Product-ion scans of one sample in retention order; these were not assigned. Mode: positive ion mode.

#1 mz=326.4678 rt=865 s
184.053   10.5
186.136   100.0
187.052   10.6
245.146   4.3

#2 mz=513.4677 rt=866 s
226.900   34.7
228.869   70.7
241.928   43.1
282.970   37.6
295.084   42.2
314.147   28.6
326.996   100.0
347.960   34.4
399.959   25.3
402.016   44.0
409.212   27.4
430.868   31.5
434.741   24.7
438.209   25.3
443.005   73.1
443.176   59.3
444.085   29.3
463.367   50.4
467.227   31.3
493.274   34.2
494.368   38.5
511.397   44.0

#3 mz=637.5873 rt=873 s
283.250   61.4
374.940   33.1
379.147   68.7
381.228   44.5
383.079   100.0
388.053   38.1
406.136   30.5
427.085   28.7
493.213   35.8
553.138   50.6
553.327   51.2
554.022   33.9
554.480   63.4
567.429   33.4
569.240   44.2
576.272   32.3
601.496   33.0
617.484   45.2
618.432   40.3
618.684   36.5
619.532   89.0
635.374   31.9

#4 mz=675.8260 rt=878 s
198.834   7.8
263.053   14.4
284.865   5.4
320.054   6.2
360.959   6.5
388.975   100.0
391.056   6.2
407.209   6.2
419.009   69.0
419.972   20.0
434.928   5.7
446.991   7.2
472.122   5.9
541.266   71.0
542.240   19.3
555.116   7.2
555.488   6.6
556.519   5.6
594.272   6.4
645.296   6.8
656.561   6.5
657.366   45.9

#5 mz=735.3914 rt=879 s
250.967   5.1
384.993   16.2
386.193   6.3
501.164   71.1
501.356   12.3
502.247   38.7
503.250   15.8
517.247   10.1
518.248   7.2
519.190   67.6
520.201   28.7
521.331   4.9
636.349   4.8
652.598   8.3
653.340   100.0
653.958   5.5
654.377   78.2
655.212   10.8
655.538   17.5
656.419   5.7
731.428   5.1
732.573   6.4

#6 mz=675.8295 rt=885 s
388.977   72.8
393.022   17.7
419.064   39.3
440.991   17.4
446.928   18.0
489.273   14.1
501.217   13.6
541.267   100.0
542.255   22.5
543.215   14.0
555.345   16.7
591.368   15.9
593.275   38.8
613.460   15.8
626.460   13.9
655.336   17.3
655.561   17.6
656.480   14.7
657.379   32.3
658.369   15.9
659.334   18.2
673.459   30.7

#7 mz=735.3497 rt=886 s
385.243   9.7
386.152   6.5
500.967   7.6
501.208   8.7
502.200   18.6
503.293   5.1
519.250   10.9
520.254   7.9
532.995   8.1
635.366   4.9
636.244   5.0
653.410   100.0
654.010   31.8
654.398   37.9
655.312   13.8
667.428   4.5
684.492   5.6
687.428   4.9
716.448   4.3

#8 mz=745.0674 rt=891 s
607.340   18.3
608.406   8.7
663.430   100.0
664.400   48.7
665.421   13.9
675.433   43.6
676.407   25.9

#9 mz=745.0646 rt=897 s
607.376   13.1
608.381   8.0
663.418   100.0
664.394   42.5
665.410   12.3

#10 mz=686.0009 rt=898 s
244.896   14.0
269.179   13.6
371.303   53.2
384.928   29.5
411.832   12.5
463.053   14.6
508.240   25.0
541.271   15.6
557.052   11.7
598.209   17.7
615.477   79.2
620.616   22.0
629.316   64.6
653.501   100.0
665.400   47.0
665.615   27.5
666.584   23.4
676.801   34.9
681.276   30.0
681.441   13.2
683.353   72.0
683.566   15.2

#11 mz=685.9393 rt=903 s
291.022   81.1
310.053   28.5
375.178   22.6
446.026   59.9
448.181   40.3
505.245   22.7
513.209   30.7
515.232   52.3
587.428   19.6
597.209   20.6
613.334   33.3
615.401   20.7
616.577   36.2
640.459   20.2
649.368   35.0
655.303   23.2
674.864   28.5
679.512   25.0
681.085   20.8
681.482   100.0
681.666   26.2
683.532   95.9

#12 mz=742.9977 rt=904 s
607.321   27.1
608.335   6.9
663.424   100.0
664.394   26.1

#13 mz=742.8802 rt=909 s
551.305   4.1
607.343   29.0
608.330   11.5
663.414   100.0
664.397   30.4

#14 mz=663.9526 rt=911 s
489.288   4.8
495.137   34.3
496.174   19.3
551.238   100.0
552.235   42.3
607.286   77.3
607.436   14.2
608.303   18.0
661.632   7.7

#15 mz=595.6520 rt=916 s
227.991   41.8
299.084   31.0
331.164   39.8
339.054   39.6
448.116   34.3
465.889   100.0
469.193   30.2
510.303   35.5
511.952   45.6
513.493   28.4
519.271   32.4
525.240   28.6
538.490   29.1
547.286   75.1
548.272   32.5
553.211   74.8
575.366   44.3
577.334   33.7
579.343   44.8
579.592   44.0
593.398   52.5
593.597   31.4

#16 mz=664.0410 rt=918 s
334.022   5.2
489.073   8.2
495.148   27.9
496.192   17.7
543.356   5.7
551.301   97.2
551.954   5.7
552.266   43.5
581.362   4.5
603.345   4.8
607.327   100.0
608.341   39.1
647.306   8.6
661.537   5.4

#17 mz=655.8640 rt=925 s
282.147   4.8
314.917   6.6
317.045   11.7
319.070   100.0
320.063   15.6
336.928   6.4
341.241   4.3
375.112   33.5
376.177   4.2
385.116   4.9
450.959   7.2
517.209   4.9
529.241   5.9
537.272   7.8
587.464   11.7
635.407   5.0
638.504   6.9
653.423   18.6

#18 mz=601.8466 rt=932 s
349.020   100.0
350.070   30.5
415.095   4.6
459.156   19.0
460.197   7.2
517.278   4.6
545.210   6.5

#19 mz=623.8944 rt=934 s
277.007   19.3
283.991   20.9
300.928   13.0
369.084   11.5
375.115   22.6
391.016   30.7
419.272   19.8
458.928   12.0
493.441   11.9
513.242   18.7
519.233   66.6
519.478   57.3
521.366   11.9
540.296   12.1
547.375   94.1
567.367   25.1
578.959   11.7
589.491   12.0
604.188   37.4
605.428   12.2
621.508   100.0
622.323   15.4

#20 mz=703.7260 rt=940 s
303.991   26.5
382.680   33.8
385.897   24.1
388.869   81.1
390.999   37.5
400.897   28.8
418.907   68.6
420.149   28.2
489.117   20.8
503.158   56.2
519.054   24.1
569.298   100.0
573.116   21.1
615.648   38.7
619.241   21.5
633.546   25.5
643.610   47.1
644.585   33.3
683.676   29.2
684.397   37.2
685.549   33.8
701.461   65.9

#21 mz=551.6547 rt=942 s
271.053   19.9
298.184   100.0
303.147   28.3
329.271   21.5
351.147   35.4
367.866   28.0
386.147   19.8
394.959   25.0
416.964   38.9
417.115   17.1
422.226   37.2
450.084   20.0
467.115   30.5
468.964   31.3
473.084   50.9
477.116   21.4
492.459   30.2
520.240   20.2
521.115   17.2
525.334   31.6
534.492   23.6
549.303   22.9

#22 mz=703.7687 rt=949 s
222.897   30.4
409.085   28.3
418.874   23.6
419.044   46.2
420.054   18.5
461.178   20.8
503.053   24.7
510.397   30.3
532.241   18.8
569.340   24.6
620.351   53.5
621.359   100.0
621.515   39.2
622.405   50.8
625.428   18.8
635.360   70.3
655.328   21.3
656.626   16.1
657.388   18.7
684.334   17.2
685.366   26.2
701.449   39.4

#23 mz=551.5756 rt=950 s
213.772   27.5
225.897   22.7
270.865   55.6
284.991   31.3
298.169   79.1
299.080   100.0
310.834   42.2
327.209   27.0
343.036   37.4
392.961   46.8
406.116   29.9
464.209   28.2
465.049   42.6
467.084   25.6
468.903   51.3
469.073   72.9
470.336   24.9
496.522   26.5
503.022   25.3
524.490   59.9
534.210   42.3
535.315   46.0

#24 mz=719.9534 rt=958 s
281.961   88.1
282.896   24.9
321.115   28.7
354.209   27.3
361.148   99.7
393.084   44.0
399.053   96.3
418.866   56.6
477.085   44.0
497.085   29.5
534.148   53.6
545.326   52.3
559.334   39.9
566.178   39.1
576.241   44.5
597.210   23.8
603.492   100.0
637.460   51.2
671.553   39.4
673.490   77.5
685.116   27.5
717.521   38.2

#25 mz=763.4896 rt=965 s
561.228   9.9
663.409   4.3
680.944   12.0
681.453   100.0
682.392   60.7
683.424   14.8

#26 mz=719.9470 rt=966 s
265.885   22.6
385.027   36.4
405.085   38.9
461.092   35.2
463.272   33.5
507.115   27.7
551.122   32.0
574.616   19.7
576.587   20.2
577.460   29.1
579.522   31.8
587.431   26.9
607.936   59.7
633.514   55.5
635.084   24.9
637.429   41.1
651.621   23.2
653.429   30.2
665.397   19.3
673.333   100.0
675.366   71.8
702.491   24.0

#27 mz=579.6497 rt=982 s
226.886   100.0
270.994   7.9
277.272   12.3
290.916   6.3
323.002   12.4
338.085   9.7
381.928   8.3
404.943   16.4
405.399   12.8
406.271   7.5
424.903   14.3
444.210   8.5
451.062   7.8
488.740   12.4
497.178   23.3
509.119   14.4
519.428   13.0
559.303   9.4
560.214   12.9
561.083   16.1
562.146   7.6
577.292   26.0

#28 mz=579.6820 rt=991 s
226.950   39.1
265.147   22.1
278.022   46.8
297.087   38.5
320.928   25.8
331.046   28.1
370.140   25.8
442.149   23.5
447.012   48.1
448.009   30.3
469.004   66.0
494.178   48.8
497.128   27.5
503.459   37.1
504.241   27.5
520.959   23.0
522.116   33.9
533.311   56.7
547.584   23.6
560.007   27.4
560.255   100.0
577.372   66.8

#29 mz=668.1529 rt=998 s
271.022   9.6
286.932   13.9
302.990   9.5
312.240   10.3
374.929   20.2
381.186   12.9
419.050   17.5
427.115   9.1
462.773   10.3
531.274   11.8
541.459   9.7
557.210   10.0
579.274   9.2
586.389   25.5
587.456   100.0
588.357   61.6
589.340   23.2
597.185   12.1
604.225   10.7
609.365   9.8
623.335   12.6
650.240   9.4

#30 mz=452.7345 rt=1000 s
172.085   6.8
184.085   9.3
310.214   13.9
312.287   100.0
313.194   25.6
314.265   5.3
370.178   6.4
435.213   7.7

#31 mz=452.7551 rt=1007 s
172.175   5.0
184.133   9.4
297.084   6.0
310.079   10.8
312.258   100.0
313.217   21.0
314.120   5.0
314.303   4.1
368.705   4.5
406.085   5.1
435.297   6.7

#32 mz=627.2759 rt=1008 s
199.991   11.4
226.991   14.5
375.135   42.3
390.992   9.1
399.084   10.1
415.053   10.8
427.366   21.2
427.898   11.7
456.307   11.2
465.137   12.3
513.044   16.8
515.266   11.8
533.429   13.5
541.386   37.8
542.524   12.0
545.367   16.6
567.274   14.3
569.409   30.4
585.417   100.0
593.897   12.5
610.615   9.0
625.335   75.1

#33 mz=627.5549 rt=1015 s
243.009   22.0
271.017   26.0
275.022   18.0
329.006   20.4
375.056   100.0
469.116   18.2
482.022   22.6
499.249   22.1
515.121   19.6
527.305   28.9
541.359   75.8
542.425   20.4
543.274   22.5
559.211   32.8
560.241   20.0
570.321   16.5
571.337   19.5
577.842   16.6
585.382   72.9
586.365   19.2
611.336   22.5
625.415   43.9

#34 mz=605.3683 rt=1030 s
190.928   10.0
194.990   14.1
427.334   8.3
447.147   24.9
462.991   11.9
504.117   16.3
517.363   100.0
518.396   28.9
523.063   7.9
530.366   8.6
535.275   12.3
541.804   9.9
543.441   18.0
544.087   16.9
544.333   13.2
551.268   13.1
563.033   9.0
586.478   20.6
587.403   10.1
601.417   8.7
602.241   13.7
602.906   12.3

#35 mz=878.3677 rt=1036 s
352.056   5.8
353.272   4.6
575.398   17.2
576.496   9.7
595.377   7.7
596.335   9.2
597.425   100.0
598.378   31.1
598.561   5.6
599.436   34.8
600.602   14.4
621.406   49.4
622.480   26.2
623.435   22.5
726.585   5.2
794.603   5.6
796.085   4.9
796.774   6.1
830.022   5.3
834.584   5.6
849.837   5.7
857.722   5.6

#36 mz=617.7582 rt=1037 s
268.803   72.9
339.201   50.8
344.085   58.4
361.065   84.6
399.147   67.7
408.928   49.0
434.522   60.0
453.944   63.8
470.123   67.1
473.397   52.4
488.897   50.6
493.116   37.1
499.178   43.8
508.428   57.2
533.602   68.1
536.053   72.1
546.836   40.8
576.303   74.2
577.085   55.7
597.550   44.3
598.519   100.0
600.549   60.0

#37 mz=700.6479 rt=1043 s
429.082   6.1
647.659   5.2
664.730   20.6
665.766   6.3
682.666   100.0
683.697   40.5

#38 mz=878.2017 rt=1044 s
313.084   29.2
401.954   23.5
519.098   25.2
575.461   25.4
593.183   28.0
596.522   27.2
597.381   100.0
621.431   50.9
622.475   28.8
623.339   28.8
763.742   30.2
793.475   21.8
794.643   22.6
795.117   20.7
795.512   55.8
796.405   50.2
813.543   43.5
814.589   40.5
819.907   25.5
830.211   21.5
831.178   31.0
859.443   25.0

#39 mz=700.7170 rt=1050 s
646.505   4.9
647.558   4.4
664.604   20.2
665.646   7.5
682.684   100.0
683.612   43.0

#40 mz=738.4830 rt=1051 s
259.044   62.6
276.136   94.5
276.311   35.9
294.022   30.1
300.176   33.3
310.834   42.0
538.025   45.5
538.421   29.3
539.456   31.2
556.381   43.4
558.454   100.0
560.247   25.2
574.352   38.0
574.776   29.7
575.446   25.7
576.474   86.4
652.490   24.9
654.163   36.6
654.556   33.9
654.745   37.8
660.866   32.6
697.023   29.2

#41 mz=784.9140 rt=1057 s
303.147   100.0
341.397   46.0
411.834   50.7
420.678   69.7
515.334   41.8
551.022   78.2
599.428   41.8
686.616   70.8
695.335   43.5
698.432   48.7
699.928   52.4
700.438   83.0
701.350   92.3
711.023   64.8
719.303   94.3
724.522   53.5
736.226   57.1
738.741   66.0
742.553   43.1
755.898   49.8
758.767   47.5
764.838   55.6

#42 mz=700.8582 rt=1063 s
264.147   4.0
282.169   5.7
326.026   5.9
364.210   5.7
374.432   9.7
385.066   10.8
428.868   5.5
493.023   6.0
575.366   5.3
601.493   6.2
613.241   7.5
617.897   5.6
618.615   7.1
618.962   4.9
629.682   6.2
646.487   5.2
655.209   4.7
664.559   4.6
665.665   19.3
682.649   100.0
683.652   43.1

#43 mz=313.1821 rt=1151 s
122.985   6.2
135.178   31.6
157.959   100.0
159.022   26.9
177.053   30.1
221.084   45.5
246.815   12.8
247.112   98.3
256.990   19.7
258.022   30.8
284.896   14.4
286.177   19.5

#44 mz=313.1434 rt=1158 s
103.053   31.0
125.110   15.1
135.115   33.8
136.870   23.2
137.048   43.5
177.053   39.8
256.946   100.0
265.236   38.9
265.990   30.2

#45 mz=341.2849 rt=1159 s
108.886   4.2
123.140   100.0
285.317   16.9
286.209   34.0
336.179   24.1

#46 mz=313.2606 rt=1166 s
102.969   78.6
107.052   16.7
121.053   54.6
123.031   100.0
136.866   59.2
151.053   22.0
164.990   60.4
166.926   26.7
172.897   33.1
239.053   61.2
257.146   22.5
264.990   15.0
265.242   84.3
266.240   24.4

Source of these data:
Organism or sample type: Fungi
Mass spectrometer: amaZon X
Preparation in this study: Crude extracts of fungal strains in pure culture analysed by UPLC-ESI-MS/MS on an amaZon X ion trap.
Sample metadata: setting: root endosphere isolate; material: crude extract of pure fungal culture; method: UPLC-ESI-MS/MS, amaZon X
Data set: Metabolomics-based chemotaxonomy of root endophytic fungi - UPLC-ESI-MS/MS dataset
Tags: Endophytes, Fungi
